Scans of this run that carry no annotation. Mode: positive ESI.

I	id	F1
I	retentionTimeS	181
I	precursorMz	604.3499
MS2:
(111.042 18)
(130.082 12)
(133.088 25)
(151.107 33)
(163.066 22)
(169.068 16)
(193.105 15)
(199.092 20)
(241.090 15)
(245.101 11)
(264.192 14)
(301.073 16)
(309.025 15)
(317.015 17)
(319.193 12)
(335.112 19)
(375.086 17)
(390.129 13)
(405.219 15)
(416.034 11)
(461.160 13)
(561.312 13)
(571.125 23)
(587.330 100)
(588.322 11)
(588.369 13)
(589.355 17)
(604.343 67)

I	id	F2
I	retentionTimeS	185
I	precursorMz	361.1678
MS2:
(88.078 45)
(123.118 34)
(161.095 33)
(165.060 48)
(167.066 39)
(167.089 35)
(177.052 39)
(181.088 69)
(189.094 55)
(190.094 38)
(193.078 54)
(197.097 93)
(207.101 37)
(225.091 35)
(251.068 33)
(267.093 36)
(270.124 53)
(277.103 34)
(283.103 71)
(302.121 46)
(305.131 35)
(312.159 50)
(313.109 41)
(317.141 80)
(318.133 35)
(343.155 100)
(344.162 64)
(346.150 33)

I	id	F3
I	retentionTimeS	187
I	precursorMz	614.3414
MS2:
(111.046 3)
(149.062 2)
(167.062 5)
(181.049 3)
(211.128 2)
(250.069 2)
(261.117 2)
(267.154 8)
(269.152 2)
(273.017 2)
(283.144 2)
(323.142 3)
(328.122 3)
(329.135 4)
(341.135 2)
(344.056 3)
(353.180 2)
(367.200 3)
(369.222 4)
(371.139 2)
(391.134 3)
(431.103 2)
(462.143 3)
(484.280 2)
(505.974 4)
(530.982 2)
(611.226 3)
(614.343 100)

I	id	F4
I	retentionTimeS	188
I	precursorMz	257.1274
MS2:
(105.066 10)
(127.113 11)
(143.996 9)
(167.063 11)
(239.147 18)
(240.119 4)
(257.126 100)

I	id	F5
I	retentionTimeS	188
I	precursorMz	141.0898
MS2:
(113.094 20)
(141.092 100)

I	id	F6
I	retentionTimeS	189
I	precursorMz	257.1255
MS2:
(103.079 67)
(121.067 100)
(125.094 33)
(169.116 38)
(183.100 42)
(223.089 11)
(241.207 61)
(248.029 43)

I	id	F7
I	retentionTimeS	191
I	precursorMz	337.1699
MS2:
(134.085 15)
(160.118 49)
(167.068 36)
(174.079 30)
(177.118 62)
(179.103 30)
(189.053 44)
(190.054 32)
(207.015 34)
(227.034 30)
(233.057 9)
(239.150 25)
(259.142 24)
(278.097 57)
(288.065 39)
(299.158 28)
(303.130 35)
(313.035 21)
(318.210 21)
(321.123 21)
(335.187 35)
(337.168 100)

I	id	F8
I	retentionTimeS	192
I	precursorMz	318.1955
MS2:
(89.059 15)
(90.062 19)
(131.066 13)
(133.085 35)
(147.067 12)
(175.099 39)
(177.114 100)
(181.049 12)
(183.100 16)
(196.065 24)
(203.019 13)
(211.050 15)
(219.171 16)
(221.142 12)
(231.084 11)
(239.141 21)
(249.053 20)
(254.988 12)
(259.078 27)
(261.069 29)
(267.082 12)
(283.161 12)
(283.186 13)
(285.065 15)
(289.061 8)
(299.142 14)
(301.171 15)
(301.202 31)

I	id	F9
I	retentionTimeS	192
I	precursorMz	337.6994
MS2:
(89.058 86)
(131.081 71)
(133.086 100)
(141.056 40)
(144.073 73)
(164.106 97)
(166.089 84)
(167.109 75)
(183.033 42)
(185.077 74)
(189.040 60)
(234.115 49)
(240.112 69)
(253.140 81)
(263.073 47)
(279.111 60)
(283.172 78)
(289.104 62)
(291.034 51)
(291.074 57)
(295.148 47)
(307.016 45)
(309.177 65)
(312.087 78)
(313.191 73)
(318.167 57)
(321.224 43)
(331.165 39)

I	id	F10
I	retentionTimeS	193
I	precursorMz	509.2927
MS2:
(137.061 5)
(163.077 7)
(167.043 9)
(167.070 18)
(189.095 12)
(192.101 4)
(217.058 6)
(265.131 4)
(279.092 8)
(283.092 8)
(283.705 3)
(287.127 9)
(300.139 9)
(311.090 10)
(321.107 7)
(335.140 7)
(338.129 6)
(357.123 7)
(421.747 6)
(451.163 5)
(494.306 5)
(507.163 7)
(507.253 3)
(507.283 6)
(507.748 8)
(509.293 100)

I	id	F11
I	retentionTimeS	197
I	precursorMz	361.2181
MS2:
(89.058 39)
(90.064 6)
(111.042 4)
(133.085 24)
(134.086 5)
(137.062 5)
(138.062 4)
(146.094 4)
(161.063 12)
(162.065 16)
(167.038 4)
(167.072 4)
(171.104 4)
(173.024 4)
(177.112 20)
(179.073 8)
(189.172 5)
(195.122 6)
(197.086 5)
(209.048 4)
(221.143 10)
(265.082 5)
(275.082 5)
(314.173 4)
(324.173 4)
(327.212 5)
(343.120 4)
(361.218 100)

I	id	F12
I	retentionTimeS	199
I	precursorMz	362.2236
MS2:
(89.058 56)
(93.068 7)
(99.046 6)
(103.036 6)
(110.073 8)
(115.075 8)
(133.085 100)
(134.089 11)
(141.091 5)
(151.093 8)
(161.061 6)
(175.090 6)
(177.109 59)
(178.112 6)
(195.116 6)
(200.092 7)
(217.101 9)
(221.134 6)
(230.119 6)
(263.136 6)
(271.071 6)
(281.151 6)
(283.181 8)
(289.178 7)
(325.098 6)
(327.201 6)
(343.113 6)
(360.163 6)

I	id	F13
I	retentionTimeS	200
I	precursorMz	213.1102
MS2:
(109.100 11)
(125.975 14)
(126.106 16)
(149.941 10)
(186.097 15)
(194.129 9)
(195.098 27)
(213.111 100)

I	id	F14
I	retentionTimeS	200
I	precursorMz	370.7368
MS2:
(89.060 100)
(101.065 11)
(102.088 18)
(121.093 5)
(133.087 60)
(177.110 33)
(178.117 19)
(205.045 21)
(215.171 17)
(221.092 18)
(232.130 24)
(236.055 28)
(239.157 23)
(280.990 24)
(291.109 15)
(305.209 16)
(323.078 16)
(327.191 14)
(353.208 27)
(361.024 19)
(369.150 18)
(369.230 50)

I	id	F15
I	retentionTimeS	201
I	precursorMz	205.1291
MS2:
(161.103 8)
(178.117 12)
(190.055 6)
(192.871 4)
(193.184 3)
(196.124 6)
(205.130 100)

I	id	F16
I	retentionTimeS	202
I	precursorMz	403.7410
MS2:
(87.040 11)
(89.059 92)
(102.072 13)
(107.073 11)
(117.087 11)
(125.092 12)
(132.098 10)
(133.086 74)
(135.085 15)
(166.096 18)
(173.081 12)
(177.113 100)
(188.104 37)
(210.117 19)
(217.102 11)
(221.144 25)
(233.082 31)
(251.090 17)
(283.179 27)
(305.090 11)
(325.173 11)
(347.166 13)
(349.176 10)
(383.243 14)
(388.137 12)
(393.247 11)
(395.225 42)
(395.730 33)

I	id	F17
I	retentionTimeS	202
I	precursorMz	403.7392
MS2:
(87.048 12)
(89.058 29)
(133.084 100)
(141.089 11)
(177.107 27)
(178.117 16)
(179.110 16)
(179.127 11)
(188.110 14)
(214.135 15)
(217.102 17)
(221.145 11)
(232.128 12)
(233.066 12)
(239.162 14)
(241.080 14)
(265.157 13)
(283.178 22)
(299.207 11)
(358.135 11)
(365.152 13)
(369.132 12)
(395.238 19)
(396.235 11)
(401.225 13)

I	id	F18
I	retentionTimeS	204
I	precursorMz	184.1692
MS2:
(127.037 19)
(156.074 17)
(156.136 62)
(157.140 27)
(159.968 11)
(161.100 11)
(163.109 15)
(166.088 5)
(167.103 10)
(184.172 100)

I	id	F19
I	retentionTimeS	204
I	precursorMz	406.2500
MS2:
(89.058 33)
(102.066 11)
(107.069 12)
(133.087 100)
(134.090 12)
(155.078 11)
(156.097 14)
(172.096 11)
(177.112 89)
(179.033 8)
(195.072 10)
(195.127 10)
(201.115 14)
(221.151 12)
(223.089 8)
(231.120 9)
(233.068 8)
(233.082 8)
(260.150 8)
(262.070 9)
(277.110 10)
(284.181 11)
(290.080 11)
(301.107 8)
(334.106 15)
(345.096 10)
(349.087 8)
(368.194 11)

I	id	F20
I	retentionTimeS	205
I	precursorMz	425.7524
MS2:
(89.061 31)
(90.064 19)
(103.035 14)
(111.080 12)
(133.085 100)
(155.065 12)
(175.103 16)
(175.138 17)
(177.096 18)
(177.114 48)
(203.070 16)
(216.964 18)
(221.140 16)
(234.078 17)
(239.168 12)
(265.165 12)
(301.108 13)
(307.100 14)
(309.130 12)
(355.041 16)
(357.190 13)
(364.109 14)
(383.097 17)
(386.233 15)
(391.250 13)
(398.250 12)
(419.224 12)
(423.196 22)

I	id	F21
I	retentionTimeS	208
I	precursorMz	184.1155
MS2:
(81.066 17)
(127.094 14)
(131.976 15)
(143.089 8)
(153.053 22)
(159.970 14)
(161.099 77)
(162.009 16)
(163.123 23)
(170.055 12)
(177.982 11)
(179.109 17)
(184.118 100)

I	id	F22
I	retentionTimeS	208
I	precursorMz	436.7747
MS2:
(89.059 88)
(90.064 7)
(103.041 11)
(124.078 7)
(131.072 6)
(132.075 9)
(133.086 90)
(134.089 6)
(173.093 7)
(175.068 6)
(177.112 100)
(178.116 15)
(181.051 22)
(199.123 7)
(221.140 20)
(233.082 12)
(255.115 6)
(263.098 11)
(265.164 13)
(283.171 9)
(327.212 9)
(353.089 6)
(353.213 12)
(417.152 7)
(421.268 6)
(435.163 8)
(435.217 6)
(435.251 10)

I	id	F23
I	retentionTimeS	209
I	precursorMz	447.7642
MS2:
(89.062 28)
(133.089 23)
(135.088 18)
(135.106 33)
(147.073 14)
(166.095 21)
(177.111 100)
(188.104 26)
(196.126 18)
(199.067 14)
(210.123 27)
(225.053 26)
(231.071 15)
(233.064 16)
(239.106 16)
(241.118 14)
(243.128 13)
(271.173 20)
(277.183 14)
(285.126 21)
(328.207 14)
(373.134 12)
(379.076 17)
(395.248 21)
(419.193 16)
(426.339 13)
(429.234 16)
(435.169 19)

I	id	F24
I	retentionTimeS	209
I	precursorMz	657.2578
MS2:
(99.041 6)
(181.051 100)
(182.053 21)
(189.093 4)
(199.058 12)
(200.067 6)
(211.077 11)
(217.072 5)
(221.113 4)
(229.105 5)
(233.087 6)
(241.063 4)
(267.126 6)
(279.137 5)
(299.117 5)
(325.093 8)
(341.241 6)
(343.105 38)
(344.105 17)
(345.110 4)
(351.115 5)
(360.227 5)
(373.159 5)
(388.103 5)
(630.809 5)
(639.184 4)
(655.327 4)
(657.248 4)

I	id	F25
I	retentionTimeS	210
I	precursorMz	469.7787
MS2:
(89.059 27)
(107.075 11)
(133.086 100)
(134.092 18)
(135.098 16)
(145.112 13)
(177.111 90)
(178.116 24)
(190.063 10)
(221.140 21)
(255.142 11)
(261.135 24)
(265.154 12)
(269.146 11)
(281.162 10)
(283.176 20)
(307.150 10)
(327.201 11)
(349.174 14)
(361.188 12)
(397.244 11)
(450.264 11)
(452.220 10)
(459.289 28)
(461.763 22)
(467.233 11)
(467.292 24)

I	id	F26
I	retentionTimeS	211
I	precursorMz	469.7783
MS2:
(89.060 69)
(123.023 11)
(133.086 82)
(151.095 10)
(177.111 100)
(178.118 14)
(183.077 12)
(190.048 12)
(214.112 11)
(221.145 49)
(276.156 14)
(284.181 12)
(287.145 18)
(296.095 11)
(303.144 11)
(310.196 12)
(323.130 19)
(327.001 13)
(347.117 12)
(353.229 13)
(407.200 15)
(430.271 12)
(437.235 15)
(448.232 13)
(450.289 14)
(461.264 22)
(467.208 11)
(468.269 21)

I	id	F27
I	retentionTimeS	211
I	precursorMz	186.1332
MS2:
(95.087 21)
(121.072 21)
(135.083 18)
(161.096 14)
(162.995 24)
(163.113 49)
(174.873 6)
(181.124 17)
(186.131 100)

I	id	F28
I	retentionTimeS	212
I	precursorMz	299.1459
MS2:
(114.063 7)
(119.084 5)
(131.107 7)
(156.107 7)
(211.117 8)
(223.136 4)
(223.175 3)
(227.127 6)
(228.128 5)
(231.018 4)
(243.037 5)
(245.110 4)
(245.151 6)
(247.078 4)
(247.138 4)
(257.251 7)
(259.142 3)
(261.253 8)
(263.162 5)
(265.144 7)
(265.179 6)
(265.261 4)
(280.187 5)
(281.141 7)
(283.159 17)
(283.193 8)
(297.173 4)
(299.147 100)

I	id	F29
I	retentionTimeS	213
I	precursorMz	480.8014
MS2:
(87.042 10)
(89.060 29)
(127.041 6)
(132.074 5)
(133.085 100)
(151.034 7)
(155.101 6)
(166.087 5)
(177.111 46)
(181.048 12)
(199.126 8)
(201.124 5)
(210.110 8)
(221.144 16)
(222.144 10)
(239.153 12)
(243.148 7)
(257.086 6)
(283.176 8)
(298.142 5)
(325.137 5)
(336.108 5)
(353.215 5)
(371.234 8)
(372.232 7)
(419.756 5)
(428.262 5)
(479.225 7)

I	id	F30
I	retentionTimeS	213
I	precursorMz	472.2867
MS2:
(89.060 19)
(102.070 2)
(107.072 3)
(117.093 6)
(133.087 100)
(134.095 4)
(155.101 3)
(157.093 3)
(161.058 2)
(161.120 4)
(175.103 3)
(177.111 48)
(178.117 6)
(189.044 2)
(195.120 6)
(199.125 5)
(205.111 2)
(208.128 4)
(221.139 11)
(239.156 5)
(240.152 3)
(243.143 3)
(265.164 4)
(283.181 6)
(327.211 3)
(353.219 3)
(356.258 2)
(439.196 2)

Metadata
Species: Homo sapiens
Instrument: maXis
Preparation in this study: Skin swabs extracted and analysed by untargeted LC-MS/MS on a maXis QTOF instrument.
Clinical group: psoriasis
Material: skin swab
Dataset: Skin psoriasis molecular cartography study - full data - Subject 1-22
